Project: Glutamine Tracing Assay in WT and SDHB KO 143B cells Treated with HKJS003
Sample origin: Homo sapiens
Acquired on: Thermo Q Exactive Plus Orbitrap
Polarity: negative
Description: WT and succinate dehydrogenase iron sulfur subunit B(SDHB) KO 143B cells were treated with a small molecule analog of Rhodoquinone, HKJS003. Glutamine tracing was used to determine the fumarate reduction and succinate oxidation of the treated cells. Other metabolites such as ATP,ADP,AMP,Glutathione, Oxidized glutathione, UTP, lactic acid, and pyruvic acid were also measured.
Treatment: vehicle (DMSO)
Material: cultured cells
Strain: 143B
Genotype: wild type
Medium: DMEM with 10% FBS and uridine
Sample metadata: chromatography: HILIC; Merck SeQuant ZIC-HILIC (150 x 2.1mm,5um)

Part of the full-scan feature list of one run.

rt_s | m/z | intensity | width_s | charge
295 | 190.062 | 1.5e5 | 40 | -
295 | 124.039 | 9.8e4 | 37 | -
295 | 149.082 | 9.4e4 | 7 | -
295 | 338.037 | 8.2e4 | 17 | -
295 | 132.029 | 7.6e4 | 6 | -
295 | 151.070 | 7.3e4 | 6 | -
295 | 99.008 | 7.2e4 | 7 | -
295 | 139.062 | 7.2e4 | 9 | -
295 | 283.095 | 5.8e4 | 4 | -
295 | 584.274 | 6.2e4 | 19 | 1
295 | 454.151 | 5.5e4 | 16 | -
296 | 555.239 | 4.0e5 | 15 | 1
296 | 136.990 | 2.7e5 | 45 | -
296 | 140.034 | 1.0e5 | 43 | -
296 | 245.067 | 1.0e5 | 14 | -
296 | 265.044 | 2.8e5 | 19 | -
296 | 425.014 | 5.7e4 | 17 | -
298 | 159.102 | 7.7e4 | 6 | -
298 | 153.091 | 6.5e4 | 16 | -
299 | 221.068 | 5.6e4 | 4 | -
299 | 305.037 | 8.8e4 | 21 | 1
301 | 180.989 | 7.4e4 | 10 | -
301 | 150.001 | 5.8e4 | 6 | -
302 | 117.019 | 2.7e5 | 4 | -
302 | 199.133 | 9.6e4 | 43 | -
302 | 188.082 | 7.6e4 | 6 | -
302 | 151.039 | 6.7e4 | 11 | -
303 | 249.049 | 1.0e5 | 26 | -
303 | 174.041 | 9.5e4 | 9 | -
303 | 169.123 | 6.5e4 | 6 | -
303 | 140.071 | 6.4e4 | 6 | -
305 | 107.037 | 1.8e5 | 7 | -
305 | 113.060 | 1.1e5 | 75 | -
305 | 207.012 | 6.8e4 | 11 | -
308 | 117.020 | 4.1e5 | 9 | -
308 | 89.013 | 3.3e5 | 6 | -
308 | 104.024 | 3.2e5 | 7 | -
308 | 142.040 | 3.0e5 | 69 | -
308 | 227.105 | 2.3e5 | 5 | -
308 | 94.040 | 1.7e5 | 12 | -
308 | 189.041 | 1.6e5 | 37 | -
308 | 162.959 | 1.6e5 | 20 | -
308 | 100.998 | 1.6e5 | 9 | -
308 | 212.057 | 1.5e5 | 23 | -
308 | 97.003 | 1.5e5 | 14 | -
308 | 112.003 | 1.4e5 | 13 | -
308 | 168.041 | 1.4e5 | 16 | -
308 | 164.065 | 1.3e5 | 6 | -
308 | 123.066 | 1.3e5 | 19 | -
308 | 214.109 | 1.2e5 | 12 | -
308 | 199.081 | 1.1e5 | 9 | -
308 | 124.014 | 1.1e5 | 10 | -
308 | 134.054 | 1.0e5 | 9 | -
308 | 215.105 | 1.0e5 | 9 | -
308 | 273.111 | 1.0e5 | 6 | -
308 | 149.082 | 1.0e5 | 16 | -
308 | 119.048 | 9.5e4 | 7 | -
308 | 169.086 | 9.0e4 | 30 | -
308 | 141.020 | 8.5e4 | 6 | -
308 | 152.082 | 8.4e4 | 23 | -
308 | 124.059 | 8.1e4 | 10 | -
308 | 129.030 | 8.1e4 | 7 | -
308 | 221.068 | 7.3e4 | 9 | -
308 | 247.095 | 6.8e4 | 4 | -
308 | 236.079 | 5.6e4 | 4 | -
309 | 92.033 | 3.0e5 | 4 | -
309 | 153.030 | 2.3e5 | 93 | -
309 | 84.019 | 1.5e5 | 12 | -
309 | 180.077 | 1.4e5 | 42 | -
309 | 118.004 | 1.3e5 | 13 | -
309 | 160.070 | 1.2e5 | 6 | -
309 | 168.077 | 1.1e5 | 7 | -
309 | 92.013 | 1.1e5 | 20 | -
309 | 153.066 | 1.1e5 | 6 | -
309 | 93.045 | 1.1e5 | 19 | -
309 | 151.070 | 9.8e4 | 9 | -
309 | 180.041 | 9.2e4 | 9 | -
309 | 206.068 | 9.0e4 | 6 | -
309 | 85.003 | 8.8e4 | 12 | -
309 | 111.044 | 8.2e4 | 24 | -
309 | 145.086 | 8.0e4 | 16 | -
309 | 78.958 | 5.9e4 | 9 | -
311 | 213.149 | 1.0e5 | 9 | -
312 | 192.998 | 1.4e5 | 13 | -
312 | 80.010 | 1.2e5 | 46 | -
312 | 122.966 | 9.4e4 | 17 | -
312 | 292.141 | 6.3e4 | 19 | -
313 | 71.013 | 2.2e5 | 22 | -
313 | 91.039 | 2.2e5 | 17 | -
313 | 125.071 | 8.8e4 | 17 | -
313 | 106.048 | 8.8e4 | 16 | -
313 | 169.123 | 8.6e4 | 13 | -
313 | 276.101 | 8.0e4 | 17 | -
313 | 99.008 | 7.2e4 | 10 | -
313 | 305.127 | 5.6e4 | 17 | -
315 | 92.033 | 4.3e5 | 7 | -
315 | 288.986 | 2.1e5 | 11 | -
315 | 115.020 | 1.8e5 | 16 | -
315 | 228.932 | 9.4e4 | 16 | -
315 | 159.102 | 8.4e4 | 7 | -
315 | 287.990 | 7.8e4 | 7 | -
315 | 180.989 | 7.6e4 | 10 | -
315 | 231.006 | 6.3e4 | 4 | -
315 | 234.872 | 6.2e4 | 4 | -
316 | 270.976 | 2.3e5 | 13 | -
316 | 146.045 | 2.0e5 | 14 | -
316 | 199.133 | 1.1e5 | 6 | -
316 | 211.134 | 9.4e4 | 7 | -
316 | 149.071 | 7.5e4 | 16 | -
316 | 269.979 | 6.4e4 | 13 | -
318 | 90.029 | 1.6e5 | 13 | -
318 | 190.050 | 1.5e5 | 14 | -
318 | 89.038 | 1.0e5 | 6 | -
318 | 97.028 | 1.0e5 | 9 | -
318 | 173.118 | 1.0e5 | 7 | -
318 | 248.582 | 9.3e4 | 5 | -
318 | 228.100 | 7.2e4 | 7 | -
318 | 283.132 | 6.7e4 | 7 | -
318 | 153.091 | 6.6e4 | 6 | -
318 | 221.104 | 6.2e4 | 4 | -
318 | 299.126 | 6.1e4 | 4 | -
318 | 254.080 | 6.0e4 | 4 | -
318 | 225.078 | 5.8e4 | 4 | -
319 | 88.996 | 4.3e5 | 16 | -
319 | 89.019 | 3.4e5 | 19 | -
319 | 103.039 | 2.6e5 | 42 | -
319 | 89.034 | 1.7e5 | 6 | -
321 | 117.020 | 3.5e5 | 7 | -
321 | 226.084 | 1.1e5 | 23 | -
321 | 130.081 | 1.1e5 | 7 | -
321 | 252.090 | 7.4e4 | 7 | -
321 | 207.077 | 7.2e4 | 11 | -
322 | 152.001 | 9.5e4 | 7 | -
322 | 153.066 | 9.4e4 | 21 | -
322 | 197.058 | 9.3e4 | 7 | -
322 | 276.044 | 6.1e4 | 14 | -
323 | 140.046 | 3.8e5 | 44 | -
323 | 137.046 | 2.9e5 | 34 | -
323 | 109.003 | 2.8e5 | 6 | -
323 | 100.998 | 2.3e5 | 13 | -
323 | 118.004 | 2.1e5 | 10 | -
323 | 84.019 | 2.1e5 | 29 | -
323 | 167.057 | 1.9e5 | 112 | -
323 | 215.064 | 1.7e5 | 17 | -
323 | 206.068 | 1.5e5 | 14 | -
323 | 139.014 | 1.4e5 | 36 | -
323 | 266.116 | 1.3e5 | 30 | -
323 | 220.084 | 1.3e5 | 3 | -
323 | 107.060 | 1.3e5 | 4 | -
323 | 257.079 | 1.2e5 | 3 | -
323 | 176.065 | 1.2e5 | 16 | -
323 | 178.073 | 1.2e5 | 7 | -
323 | 122.054 | 1.1e5 | 13 | -
323 | 152.082 | 1.1e5 | 7 | -
323 | 168.077 | 1.0e5 | 22 | -
323 | 176.093 | 1.0e5 | 10 | -
323 | 129.030 | 8.1e4 | 9 | -
323 | 215.105 | 8.1e4 | 6 | -
323 | 292.132 | 7.0e4 | 10 | -
323 | 229.109 | 6.8e4 | 4 | -
323 | 260.079 | 6.6e4 | 4 | -
323 | 209.949 | 6.5e4 | 7 | -
323 | 552.298 | 6.2e4 | 49 | -
323 | 251.069 | 6.0e4 | 4 | -
324 | 221.012 | 1.5e5 | 4 | -
325 | 283.164 | 1.4e5 | 16 | -
325 | 73.016 | 1.3e5 | 16 | -
325 | 170.079 | 8.1e4 | 7 | -
325 | 174.030 | 7.9e4 | 9 | -
325 | 313.931 | 9.0e4 | 111 | -
325 | 304.053 | 7.1e4 | 17 | -
326 | 219.077 | 1.8e5 | 22 | -
326 | 106.043 | 1.2e5 | 6 | -
326 | 180.989 | 8.3e4 | 19 | -
328 | 130.091 | 1.4e5 | 9 | -
328 | 125.071 | 8.4e4 | 9 | -
328 | 127.039 | 7.7e4 | 7 | -
328 | 110.071 | 6.5e4 | 7 | -
331 | 117.020 | 3.8e5 | 7 | -
331 | 123.066 | 1.0e5 | 14 | -
331 | 309.072 | 9.2e4 | 16 | -
331 | 85.998 | 8.8e4 | 13 | -
331 | 223.097 | 7.5e4 | 14 | -
331 | 151.039 | 7.1e4 | 10 | -
332 | 188.082 | 9.5e4 | 7 | -
332 | 162.959 | 9.3e4 | 11 | -
332 | 99.008 | 8.5e4 | 14 | -
332 | 140.071 | 8.2e4 | 21 | -
332 | 97.028 | 7.7e4 | 13 | -
332 | 165.066 | 6.8e4 | 7 | -
332 | 308.127 | 6.1e4 | 52 | -
334 | 217.083 | 2.1e5 | 27 | -
334 | 173.117 | 8.4e4 | 16 | -
334 | 211.133 | 7.1e4 | 9 | -
334 | 268.058 | 6.6e4 | 13 | -
334 | 284.062 | 5.5e4 | 6 | -
335 | 84.027 | 2.0e5 | 29 | -
335 | 141.066 | 1.4e5 | 55 | -
335 | 148.070 | 8.5e4 | 10 | -
335 | 226.098 | 6.1e4 | 14 | -
